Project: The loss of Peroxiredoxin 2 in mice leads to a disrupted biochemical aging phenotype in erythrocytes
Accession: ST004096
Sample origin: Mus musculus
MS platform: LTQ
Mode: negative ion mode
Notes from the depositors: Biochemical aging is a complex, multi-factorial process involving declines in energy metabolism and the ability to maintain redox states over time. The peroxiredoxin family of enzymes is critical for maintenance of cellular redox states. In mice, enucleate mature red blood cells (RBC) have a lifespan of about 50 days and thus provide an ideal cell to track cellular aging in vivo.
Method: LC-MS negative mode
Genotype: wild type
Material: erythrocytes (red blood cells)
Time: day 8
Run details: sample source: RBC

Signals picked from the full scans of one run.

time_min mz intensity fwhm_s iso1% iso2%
4.93 524.5 3.3e3 8 - -
4.93 793.9 3.0e3 2 59 -
4.93 433.3 2.9e3 4 - -
4.93 832.6 2.9e3 1 - -
4.93 248.2 2.7e3 2 - -
4.93 514.7 2.7e3 2 - -
4.93 754.6 2.5e3 5 - -
4.93 771.6 2.3e3 3 - -
4.93 439.4 2.3e3 3 - -
4.93 508.0 2.3e3 4 - -
4.93 443.5 2.2e3 5 - -
4.93 600.1 2.1e3 3 - -
4.93 506.6 2.0e3 3 - -
4.93 518.4 2.0e3 8 - -
4.93 583.6 1.9e3 5 - -
4.93 509.3 1.9e3 3 - -
4.93 347.0 1.8e3 3 - -
4.93 720.4 1.3e3 5 - -
4.94 187.3 1.5e4 3 - -
4.94 266.3 8.2e3 2 - -
4.94 302.7 7.8e3 3 - -
4.94 835.1 4.3e3 2 - -
4.94 398.8 3.9e3 4 - -
4.94 377.2 3.7e3 3 - -
4.94 272.3 3.5e3 2 - -
4.94 448.0 2.9e3 4 - -
4.94 366.5 2.5e3 6 - -
4.94 350.4 2.3e3 6 - -
4.94 472.9 2.1e3 3 - -
4.94 397.5 2.1e3 3 - -
4.94 587.8 2.0e3 2 - -
4.94 408.3 1.9e3 6 - -
4.94 562.3 1.8e3 5 - -
4.94 465.8 1.8e3 4 - -
4.94 540.2 1.8e3 6 - -
4.94 546.3 1.7e3 6 - -
4.94 782.3 1.5e3 3 - -
4.94 559.3 1.4e3 2 - -
4.94 250.2 9.1e3 6 - -
4.94 333.6 5.6e3 6 - -
4.94 400.9 4.9e3 8 24 -
4.94 501.8 3.5e3 2 - -
4.94 274.2 3.2e3 3 - -
4.94 379.4 3.0e3 4 - -
4.94 869.0 2.5e3 2 58 -
4.94 623.4 2.4e3 2 - -
4.94 861.1 2.1e3 3 - -
4.94 515.7 1.6e3 3 - -
4.95 480.2 5.6e3 5 - -
4.95 460.8 3.6e3 3 - -
4.95 523.8 3.3e3 2 - -
4.95 481.3 3.2e3 5 - -
4.95 614.0 2.4e3 4 - -
4.95 262.2 2.2e3 8 - -
4.95 485.9 2.0e3 5 - -
4.95 637.3 1.9e3 3 - -
4.95 594.8 1.7e3 3 - -
4.95 586.8 1.7e3 3 - -
4.95 502.4 1.7e3 4 - -
4.96 343.0 3.7e3 5 - -
4.96 359.0 3.5e3 2 - -
4.96 403.3 3.4e3 3 - -
4.96 606.3 2.9e3 3 39 -
4.96 478.8 2.5e3 4 - -
4.96 396.5 2.4e3 11 - -
4.96 680.6 1.9e3 2 - -
4.96 570.7 1.9e3 2 - -
4.96 335.4 1.7e3 3 - -
4.96 929.0 1.5e3 3 - -
4.96 360.2 9.4e3 2 38 28
4.96 110.2 2.5e3 2 - -
4.96 488.2 2.1e3 2 - -
4.96 653.4 1.9e3 6 - -
4.96 450.6 1.5e3 2 - -
4.97 311.1 1.3e4 2 - -
4.97 312.4 6.6e3 9 - -
4.97 315.0 5.0e3 4 - -
4.97 328.3 4.1e3 3 - -
4.97 372.5 3.9e3 4 - -
4.97 300.9 3.8e3 4 - -
4.97 220.2 3.4e3 2 - -
4.97 494.1 1.8e3 3 - -
4.97 366.7 1.5e3 4 - -
4.97 404.8 1.3e3 3 - -
4.97 608.8 1.3e3 3 - -
4.98 339.5 2.4e3 2 - -
4.98 413.6 2.3e3 3 - -
4.98 919.2 2.1e3 3 - -
4.98 525.4 1.9e3 4 - -
4.98 321.4 1.6e3 5 - -
4.98 575.1 1.5e3 2 - -
4.98 482.5 1.4e3 2 - -
4.98 456.3 4.5e3 3 - -
4.98 286.5 3.9e3 4 - -
4.98 392.6 2.8e3 11 40 -
4.98 395.5 2.7e3 5 - -
4.98 272.5 2.7e3 6 - -
4.98 401.3 2.4e3 2 - -
4.98 544.4 2.1e3 6 - -
4.98 307.3 2.0e3 4 - -
4.98 439.0 1.5e3 3 - -
4.98 667.2 1.3e3 6 - -
4.99 357.0 4.3e3 3 - -
5.00 646.0 2.8e3 3 - -
5.00 400.4 2.6e3 4 - -
5.00 351.1 2.1e3 6 - -
5.00 461.6 2.1e3 4 - -
5.00 658.8 1.5e3 5 - -
5.01 449.2 4.3e3 2 - -
5.01 450.2 2.9e3 1 - -
5.01 389.0 2.8e3 4 - -
5.01 700.2 2.0e3 3 - -
5.01 659.1 1.9e3 3 - -
5.01 406.5 1.9e3 3 - -
5.01 526.4 1.7e3 5 - -
5.01 870.5 1.7e3 4 - -
5.02 266.4 1.1e4 2 - -
5.02 504.1 7.0e3 3 33 19
5.02 265.4 4.1e3 4 - -
5.02 344.4 3.2e3 3 - -
5.02 506.5 2.6e3 7 - -
5.02 497.2 2.6e3 2 - -
5.02 858.9 1.7e3 3 - -
5.02 405.8 1.6e3 3 - -
5.02 490.8 1.4e3 3 - -
5.03 393.8 1.5e3 6 - -
5.03 432.3 1.5e3 6 - -
5.03 451.9 1.3e3 4 - -
5.04 325.1 8.0e3 2 - -
5.04 363.1 3.5e3 4 - -
5.04 248.2 2.9e3 4 - -
5.04 470.2 1.8e3 5 - -
5.04 462.3 1.6e3 5 - -
5.04 335.5 1.9e3 4 - -
5.04 519.4 1.7e3 3 - -
5.04 507.7 1.6e3 5 - -
5.05 648.0 6.3e3 3 - -
5.05 344.0 3.4e3 4 - -
5.05 468.4 1.6e3 3 - -
5.05 543.5 1.6e3 7 - -
5.05 423.5 1.6e3 2 - -
5.05 550.6 1.3e3 3 - -
5.06 407.4 1.5e4 2 38 -
5.06 378.5 3.6e3 2 - -
5.06 338.3 3.3e3 4 - -
5.06 714.0 2.3e3 3 - -
5.06 758.2 2.3e3 3 - -
5.06 862.2 2.0e3 3 44 -
5.06 759.1 1.8e3 2 - -
5.06 857.7 1.7e3 3 - -
5.06 872.3 1.7e3 5 - -
5.06 738.2 1.5e3 3 - -
5.06 792.5 1.4e3 4 - -
5.07 363.4 4.1e3 5 - -
5.07 296.4 3.9e3 5 - -
5.07 406.9 3.9e3 4 - -
5.07 504.4 2.2e3 6 - -
5.07 512.9 1.6e3 4 - -
5.07 819.0 1.4e3 3 - -
5.07 342.1 6.9e3 4 - -
5.07 342.6 5.7e3 4 - -
5.07 371.9 4.2e3 5 - -
5.07 428.5 3.9e3 3 - -
5.07 337.2 3.5e3 3 - -
5.07 252.4 3.0e3 4 - -
5.07 359.3 2.8e3 5 - -
5.07 420.3 2.5e3 3 - -
5.07 581.0 2.2e3 3 - -
5.07 684.3 2.0e3 3 - -
5.07 856.0 2.0e3 3 - -
5.07 499.2 1.9e3 5 - -
5.07 498.2 1.7e3 5 - -
5.07 424.1 1.6e3 4 - -
5.07 570.6 1.5e3 4 - -
5.07 741.2 1.4e3 2 - -
5.07 742.1 1.4e3 3 - -
5.07 831.8 1.3e3 3 - -
5.08 311.3 1.4e4 2 - -
5.08 287.0 4.9e3 3 - -
5.08 300.3 4.6e3 2 - -
5.08 634.0 4.1e3 2 33 -
5.08 544.4 3.3e3 2 - -
5.08 649.1 2.6e3 3 - -
5.08 435.7 1.9e3 3 - -
5.08 894.4 1.8e3 6 - -
5.08 541.3 1.7e3 5 - -
5.08 453.6 1.3e3 3 - -
5.09 384.6 6.3e3 2 - -
5.09 373.6 3.5e3 3 - -
5.09 405.2 2.9e3 4 - -
5.09 414.4 2.6e3 3 - -
5.09 423.1 2.5e3 3 - -
5.09 476.5 2.2e3 2 - -
5.09 478.4 2.0e3 3 - -
5.09 508.2 2.0e3 4 - -
5.09 411.0 2.6e3 3 - -
5.09 885.0 2.5e3 5 - -
5.09 349.7 2.3e3 3 - -
5.09 359.7 2.2e3 4 - -
5.09 288.4 2.0e3 11 - -
